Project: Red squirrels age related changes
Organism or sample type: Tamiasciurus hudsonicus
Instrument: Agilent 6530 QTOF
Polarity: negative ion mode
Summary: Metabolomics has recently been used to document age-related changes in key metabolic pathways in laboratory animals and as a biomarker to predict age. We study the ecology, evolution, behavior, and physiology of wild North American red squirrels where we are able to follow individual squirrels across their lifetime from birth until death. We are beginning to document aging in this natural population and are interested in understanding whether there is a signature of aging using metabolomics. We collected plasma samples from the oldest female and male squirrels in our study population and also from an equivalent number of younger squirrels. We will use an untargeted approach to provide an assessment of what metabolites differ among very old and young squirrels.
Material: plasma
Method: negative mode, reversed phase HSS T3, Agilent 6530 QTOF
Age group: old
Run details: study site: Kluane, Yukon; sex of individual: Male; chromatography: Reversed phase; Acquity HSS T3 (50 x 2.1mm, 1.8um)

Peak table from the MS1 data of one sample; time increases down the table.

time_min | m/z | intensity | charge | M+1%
19.06 | 433.188 | 2.6e3 | - | -
19.06 | 351.253 | 2.3e3 | 1 | 29
19.07 | 531.309 | 8.4e3 | - | -
19.08 | 532.306 | 3.9e3 | - | -
19.08 | 609.336 | 2.2e3 | - | -
19.08 | 533.306 | 3.6e3 | 1 | 35
19.08 | 180.973 | 2.8e3 | - | -
19.08 | 134.887 | 2.1e3 | - | -
19.08 | 627.286 | 1.5e3 | 1 | 57
19.09 | 481.206 | 2.0e3 | 1 | 29
19.11 | 371.207 | 8.0e3 | 1 | 24
19.11 | 134.892 | 2.2e3 | - | -
19.11 | 333.207 | 1.5e3 | 1 | 30
19.13 | 279.867 | 1.8e3 | - | -
19.13 | 131.945 | 1.4e3 | - | -
19.15 | 556.325 | 1.9e3 | 1 | 31
19.17 | 140.986 | 2.4e3 | - | -
19.17 | 242.947 | 2.1e3 | - | -
19.18 | 339.182 | 1.9e3 | - | -
19.19 | 248.961 | 1.7e3 | - | -
19.20 | 452.303 | 2.9e3 | 1 | 29
19.21 | 387.285 | 2.7e3 | - | -
19.23 | 343.247 | 1.6e3 | - | -
19.24 | 347.222 | 1.4e3 | - | -
19.26 | 175.019 | 1.4e3 | - | -
19.27 | 478.318 | 2.9e3 | 1 | 41
19.27 | 313.237 | 2.1e3 | 1 | 32
19.27 | 423.274 | 1.7e3 | - | -
19.28 | 351.216 | 1.6e3 | - | -
19.28 | 435.203 | 5.8e3 | 1 | 26
19.28 | 239.068 | 3.3e3 | - | -
19.29 | 439.197 | 1.6e3 | - | -
19.32 | 315.196 | 2.0e3 | 1 | 32
19.34 | 471.242 | 3.7e3 | - | -
19.34 | 134.864 | 1.5e3 | - | -
19.35 | 257.175 | 6.9e3 | 1 | 16
19.35 | 445.244 | 1.3e3 | - | -
19.36 | 279.159 | 1.4e3 | - | -
19.39 | 484.290 | 4.6e3 | 1 | 31
19.39 | 452.279 | 4.3e3 | 1 | 23
